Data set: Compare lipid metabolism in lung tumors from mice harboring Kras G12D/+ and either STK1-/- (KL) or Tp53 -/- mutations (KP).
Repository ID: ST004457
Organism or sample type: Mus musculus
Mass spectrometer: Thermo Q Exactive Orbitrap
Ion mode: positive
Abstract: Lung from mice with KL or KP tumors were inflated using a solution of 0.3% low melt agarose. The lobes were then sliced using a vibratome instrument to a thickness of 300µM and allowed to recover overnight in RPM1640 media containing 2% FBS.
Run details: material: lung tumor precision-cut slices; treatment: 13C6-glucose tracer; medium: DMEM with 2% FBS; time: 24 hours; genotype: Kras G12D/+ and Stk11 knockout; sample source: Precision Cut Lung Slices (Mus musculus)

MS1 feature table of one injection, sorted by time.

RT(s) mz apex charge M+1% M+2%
851 539.530 2.2e6 - - -
851 818.664 2.0e6 1 68 25
851 654.666 1.8e6 - - -
851 636.656 1.3e6 - - -
851 509.493 1.2e6 - - -
851 877.689 1.1e6 - - -
852 677.655 1.3e6 1 51 -
852 570.546 7.6e6 1 38 8
852 635.635 1.0e6 - - -
852 1553.381 9.2e5 1 93 88
853 553.519 5.7e6 1 35 -
853 1318.233 5.5e6 1 95 50
853 1296.251 5.3e6 1 92 49
853 612.608 2.9e6 1 43 -
853 707.677 2.4e6 - - -
853 686.584 2.2e6 1 49 -
853 1575.364 1.2e6 - - -
853 828.684 1.0e6 - - -
853 660.669 9.0e5 - - -
853 658.662 8.3e5 - - -
855 1576.367 1.4e6 1 71 -
855 733.599 8.6e5 - - -
855 802.632 3.0e6 - - -
855 933.810 2.3e6 - - -
855 777.729 1.8e6 - - -
855 772.712 1.4e6 - - -
855 848.693 8.1e5 - - -
856 820.735 3.0e6 1 49 20
856 943.715 2.7e6 1 73 -
856 814.713 1.7e6 - - -
856 779.735 1.4e6 1 50 64
856 940.738 1.3e6 - - -
856 964.807 8.8e5 - - -
856 1315.203 1.8e6 1 101 42
856 773.715 1.5e6 1 77 106
856 1030.804 8.7e5 - - -
856 629.622 8.6e5 - - -
856 678.619 8.2e5 - - -
857 908.807 7.7e6 1 63 21
857 847.732 2.3e6 - - -
857 847.690 1.7e6 - - -
857 600.555 1.2e6 1 42 -
857 778.731 1.0e6 - - -
857 627.616 9.1e5 - - -
857 902.760 8.3e5 1 70 -
857 902.700 8.2e5 - - -
857 671.575 7.1e6 1 48 -
857 928.744 6.9e6 - - -
857 1000.833 3.8e6 - - -
857 771.708 3.5e6 - - -
857 852.684 2.8e6 1 68 -
857 622.537 2.6e6 1 39 -
857 619.527 2.0e6 1 49 -
857 776.725 1.2e6 - - -
857 598.598 8.5e5 - - -
857 1028.863 8.4e5 1 63 -
857 590.571 8.4e5 - - -
857 934.813 8.1e5 - - -
858 853.751 1.8e6 - - -
858 594.585 1.2e6 - - -
858 597.545 1.0e6 - - -
858 884.770 8.0e6 - - -
858 803.636 1.4e6 - - -
858 596.591 1.2e6 1 42 -
858 592.578 1.0e6 - - -
858 674.598 8.5e5 - - -
859 840.708 8.0e6 - - -
859 849.738 2.1e6 1 69 94
859 943.748 1.6e6 1 68 -
859 848.734 1.4e6 - - -
859 793.701 1.2e6 - - -
859 855.759 1.0e6 - - -
859 647.615 8.2e5 - - -
859 633.567 4.2e6 1 38 45
859 1001.836 2.9e6 - - -
859 848.673 1.3e6 1 61 -
859 854.755 1.2e6 - - -
859 553.578 9.3e5 - - -
859 571.588 7.9e5 - - -
860 828.648 3.5e6 1 50 19
860 753.428 3.1e6 1 44 -
860 551.571 2.2e6 1 50 -
860 628.551 2.1e6 - - -
860 569.582 1.8e6 - - -
860 586.608 1.4e6 - - -
860 709.599 1.3e6 1 43 75
860 580.588 1.2e6 1 43 -
860 707.592 1.1e6 1 57 -
860 587.611 9.3e5 - - -
860 606.618 4.0e6 1 43 -
860 652.642 3.0e6 1 39 -
860 634.631 2.7e6 - - -
860 567.575 2.4e6 1 43 -
860 565.568 2.2e6 1 60 -
860 582.594 1.8e6 1 45 -
860 886.776 1.7e6 1 24 -
860 545.551 1.6e6 1 55 -
860 608.625 1.2e6 1 32 -
860 543.544 1.2e6 1 51 -
860 708.680 1.1e6 - - -
860 593.491 9.9e5 - - -
860 1132.044 9.7e5 1 106 -
860 564.565 7.9e5 - - -
861 1319.236 3.2e6 - - -
861 549.564 3.1e6 1 44 -
861 1296.251 2.6e6 1 83 -
861 547.558 2.2e6 1 53 -
861 584.601 1.8e6 1 59 -
861 1225.139 1.8e6 1 90 39
861 693.613 1.7e6 1 51 29
861 559.548 1.2e6 - - -
861 561.555 1.1e6 - - -
861 654.649 2.0e6 1 43 31
861 636.639 1.3e6 - - -
861 563.561 1.3e6 - - -
862 570.585 8.7e5 - - -
862 876.648 5.3e6 1 64 19
863 596.561 7.5e6 1 38 -
863 920.852 3.3e6 - - -
863 869.733 7.9e6 1 70 -
863 766.692 7.2e6 1 59 34
863 959.789 1.9e6 1 43 -
863 977.757 1.7e6 - - -
863 878.700 1.5e6 1 65 -
864 974.808 7.5e6 - - -
864 885.773 5.0e6 - - -
865 921.855 9.8e5 - - -
865 958.786 2.7e6 - - -
865 871.741 2.7e6 - - -
866 675.532 1.4e6 1 51 -
866 770.681 7.5e6 - - -
866 656.634 6.8e6 1 54 16
866 653.549 3.3e6 1 46 -
866 696.626 1.4e6 1 40 -
866 839.790 1.3e6 - - -
867 823.736 4.7e6 - - -
867 638.676 3.2e6 1 48 99
867 636.669 2.9e6 1 49 -
867 960.895 2.6e6 - - -
867 642.689 2.5e6 1 39 69
867 634.662 2.0e6 1 45 -
867 825.743 2.0e6 1 52 79
867 975.811 1.7e6 - - -
867 829.756 1.6e6 1 58 -
867 964.909 1.6e6 - - -
867 833.769 1.6e6 1 52 87
867 632.655 1.5e6 1 46 -
867 838.786 1.3e6 - - -
867 978.760 1.3e6 - - -
867 652.723 1.1e6 - - -
867 837.783 1.1e6 - - -
867 646.703 1.1e6 - - -
867 648.709 8.9e5 1 58 -
867 839.698 3.6e6 - - -
867 646.611 1.3e6 - - -
867 889.805 1.3e6 - - -
867 650.716 1.1e6 1 59 -
868 643.598 7.6e6 1 35 13
868 654.729 9.1e5 - - -
868 648.554 9.0e5 - - -
868 608.560 6.3e6 1 39 13
868 821.729 5.9e6 1 45 -
868 645.543 3.1e6 1 42 -
868 963.905 2.6e6 - - -
868 831.763 1.5e6 1 56 -
869 690.603 6.7e6 1 44 17
869 919.849 4.2e6 - - -
869 954.847 2.3e6 - - -
869 846.293 1.5e6 1 70 69
869 1676.086 8.8e5 - - -
869 824.739 2.2e6 - - -
869 982.879 1.6e6 1 75 -
869 623.561 1.4e6 1 50 -
869 673.577 1.3e6 - - -
870 668.655 9.1e6 1 41 13
870 771.684 4.0e6 1 34 -
870 956.806 1.2e6 1 49 -
870 761.589 1.9e6 - - -
871 659.583 6.5e6 1 42 55
871 657.576 5.2e6 1 65 -
871 603.533 4.8e6 1 38 -
871 945.713 1.3e6 1 41 -
871 1036.928 1.3e6 - - -
871 716.619 1.1e6 - - -
871 654.567 2.7e6 - - -
871 657.668 1.9e6 - - -
872 631.566 8.8e6 1 46 -
872 613.555 1.4e6 1 44 -
873 672.626 4.5e6 1 54 19
873 660.678 2.3e6 1 54 -
873 897.731 1.6e6 - - -
873 958.822 1.0e6 - - -
873 654.658 6.9e6 1 37 62
873 728.582 4.9e6 1 57 94
873 662.685 2.8e6 1 41 81
873 658.671 2.4e6 1 43 -
873 666.698 1.7e6 1 45 66
873 955.852 1.5e6 - - -
873 844.736 1.5e6 - - -
873 739.619 9.6e5 - - -
873 741.626 9.2e5 - - -
873 743.632 9.1e5 1 46 86
873 714.603 8.4e5 - - -
874 828.648 3.5e6 1 58 21
874 629.550 5.0e6 1 42 -
874 990.755 2.9e6 1 70 36
874 965.912 1.2e6 - - -
874 658.610 8.7e5 1 53 -
874 1531.395 8.0e5 1 79 64
875 655.566 8.5e6 1 48 -
875 993.764 5.6e6 1 63 21
875 677.548 4.3e6 1 39 -
875 919.749 3.3e6 - - -
875 843.730 2.8e6 - - -
875 846.737 2.3e6 - - -
875 917.742 2.3e6 1 46 -
875 826.635 1.4e6 1 47 -
875 921.755 1.2e6 - - -
875 959.826 9.1e5 - - -
876 637.556 9.6e5 - - -
876 666.603 1.4e6 - - -
877 920.751 2.4e6 - - -
877 916.677 9.5e5 - - -
878 919.716 2.5e6 - - -
879 966.885 8.6e5 - - -
880 904.744 6.9e6 - - -
880 662.644 2.8e6 1 49 14
880 978.839 2.1e6 - - -
880 940.806 1.1e6 1 64 -
880 810.791 1.0e6 - - -
880 622.577 9.3e5 - - -
880 920.711 3.5e6 1 57 -
880 720.665 3.2e6 1 60 -
880 607.566 1.4e6 1 45 -
880 645.637 1.1e6 - - -
881 1503.408 1.0e6 - - -
881 852.744 9.9e5 1 78 -
881 861.774 7.9e6 - - -
881 1501.410 2.1e6 - - -
881 861.731 2.0e6 1 63 -
881 873.706 1.8e6 1 59 26
881 1498.410 1.2e6 - - -
881 1414.975 9.7e5 1 63 47
881 589.555 9.0e5 - - -
881 1758.557 7.9e5 - - -
882 928.797 1.3e6 1 75 -
882 599.503 3.4e6 1 47 -
882 708.596 2.5e6 - - -
882 883.763 1.9e6 - - -
883 707.592 3.2e6 - - -
883 934.786 4.2e6 - - -
883 709.599 3.5e6 1 40 49
883 704.582 3.2e6 1 56 86
883 1500.410 2.9e6 - - -
883 1502.408 1.5e6 - - -
883 859.786 8.8e5 - - -
884 931.772 2.4e6 - - -
884 1499.411 1.9e6 - - -
884 759.615 9.4e5 1 45 51
884 829.750 9.1e5 - - -
884 843.684 1.2e6 - - -
885 648.593 6.0e6 1 48 11
885 906.790 5.0e6 1 72 -
885 862.777 2.4e6 - - -
885 657.582 2.3e6 1 48 -
885 826.767 1.4e6 - - -
885 932.776 1.7e6 - - -
885 757.608 1.0e6 - - -
886 1037.931 1.2e6 - - -
887 943.749 5.0e6 1 69 30
887 940.739 4.4e6 1 66 31
887 676.660 4.3e6 - - -
887 828.713 2.9e6 - - -
887 825.738 1.6e6 1 69 80
887 916.739 3.2e6 - - -
887 523.472 1.1e6 1 42 -
887 1013.922 1.0e6 - - -
888 882.760 5.7e6 - - -
888 770.705 1.7e6 - - -
888 928.775 9.1e5 - - -
888 677.663 2.2e6 1 68 -
888 852.765 1.0e6 - - -
888 1736.573 9.9e5 - - -
889 683.592 8.1e6 1 62 -
889 827.710 4.9e6 - - -
889 680.582 3.9e6 1 53 81
889 662.644 2.8e6 1 44 -
889 935.789 2.8e6 - - -
889 644.634 1.8e6 - - -
889 1681.523 1.3e6 1 103 60
889 699.647 1.1e6 1 46 -
889 695.632 9.7e5 - - -
889 691.619 9.4e5 - - -
889 549.488 2.4e6 - - -
889 980.278 2.1e6 1 95 75
889 1023.821 1.2e6 - - -
889 918.823 1.1e6 - - -
890 624.592 2.0e6 1 46 -
890 906.812 1.6e6 - - -
890 988.926 1.1e6 - - -
890 890.724 9.3e5 1 68 -
890 929.778 8.7e5 - - -
890 956.775 1.3e6 - - -
891 645.637 8.7e5 - - -
891 880.814 2.1e6 - - -
891 1022.817 1.8e6 - - -
891 623.503 1.1e6 - - -
891 907.815 8.4e5 - - -
892 692.619 1.2e6 - - -
893 998.817 3.5e6 1 65 -
893 927.741 3.2e6 1 62 -
893 1010.911 1.5e6 - - -
893 1735.571 1.2e6 - - -
893 732.604 9.8e5 - - -
893 939.795 9.8e5 - - -
893 573.487 9.3e5 1 43 -
893 735.615 2.7e6 1 42 62
893 961.892 2.5e6 - - -
893 1440.991 1.8e6 1 80 -
893 860.676 1.3e6 - - -
893 730.598 1.2e6 - - -
894 600.608 8.6e5 - - -
894 733.608 2.3e6 1 59 -
894 927.783 1.2e6 - - -
894 1423.964 1.1e6 1 110 60
895 914.817 3.0e6 1 63 -
895 962.893 1.5e6 - - -
895 830.699 1.2e6 1 43 -
895 731.601 8.8e5 - - -
895 745.608 8.3e5 1 57 -
895 847.758 8.2e5 - - -
895 866.724 7.4e6 1 59 -
895 638.644 6.4e6 1 41 18
895 674.608 5.4e6 1 41 10
895 959.883 2.5e6 - - -
895 955.772 1.8e6 - - -
895 1011.915 1.1e6 - - -
895 766.634 9.4e5 - - -
895 1442.998 9.4e5 - - -
895 1759.568 8.5e5 1 96 -
895 861.680 8.4e5 - - -
898 930.811 1.4e6 1 53 -
898 926.780 1.4e6 - - -
898 742.597 1.1e6 - - -
899 938.792 1.2e6 - - -
899 917.699 3.5e6 - - -
899 831.731 1.2e6 - - -
899 817.792 9.6e5 1 42 42
900 870.738 7.7e6 - - -
900 803.744 5.3e6 1 54 73
900 799.731 5.3e6 1 68 102
900 966.754 4.0e6 - - -
900 958.879 3.7e6 - - -
900 551.503 3.0e6 1 35 -
900 807.758 2.7e6 1 33 57
900 711.615 2.0e6 1 45 70
900 800.673 1.8e6 1 48 20
900 813.778 1.6e6 1 44 72
900 922.738 1.6e6 1 76 -
900 971.771 1.5e6 - - -
900 968.761 1.2e6 - - -
900 811.772 1.2e6 1 70 -
900 873.749 9.8e5 1 62 -
900 709.608 1.5e6 1 64 -
901 706.598 9.1e5 - - -
901 664.660 9.6e5 1 56 -
903 969.764 4.9e6 1 66 -
903 1529.382 1.3e6 - - -
903 1510.416 1.2e6 1 61 -
903 638.654 5.7e6 1 43 -
903 640.661 2.2e6 1 45 70
903 1531.393 2.0e6 1 99 80
903 1556.399 1.9e6 1 52 28
903 688.600 1.4e6 1 66 -
903 676.732 8.3e5 1 66 -
904 636.647 8.1e6 1 42 -
904 614.623 3.8e6 1 38 15
904 648.688 2.7e6 1 43 -
904 646.681 2.7e6 1 45 -
904 709.692 2.1e6 1 41 -
904 652.700 2.0e6 1 35 -
904 921.731 2.0e6 - - -
904 644.674 1.8e6 1 56 -
904 1477.348 1.5e6 1 103 -
904 1551.363 1.1e6 1 117 93
904 678.738 1.1e6 1 67 101
904 656.714 9.6e5 - - -
904 682.752 9.4e5 1 35 76
904 662.734 8.6e5 1 44 -
904 658.721 8.4e5 1 57 93
904 1300.282 6.5e6 1 105 52
904 1322.264 4.6e6 1 105 60
904 668.705 3.8e6 1 47 74
904 666.698 3.4e6 1 63 -
904 658.671 3.4e6 1 38 64
904 664.691 2.9e6 1 52 -
904 662.684 2.3e6 1 55 -
904 672.718 1.8e6 1 41 59
904 1530.386 1.2e6 - - -
905 608.634 2.8e6 - - -
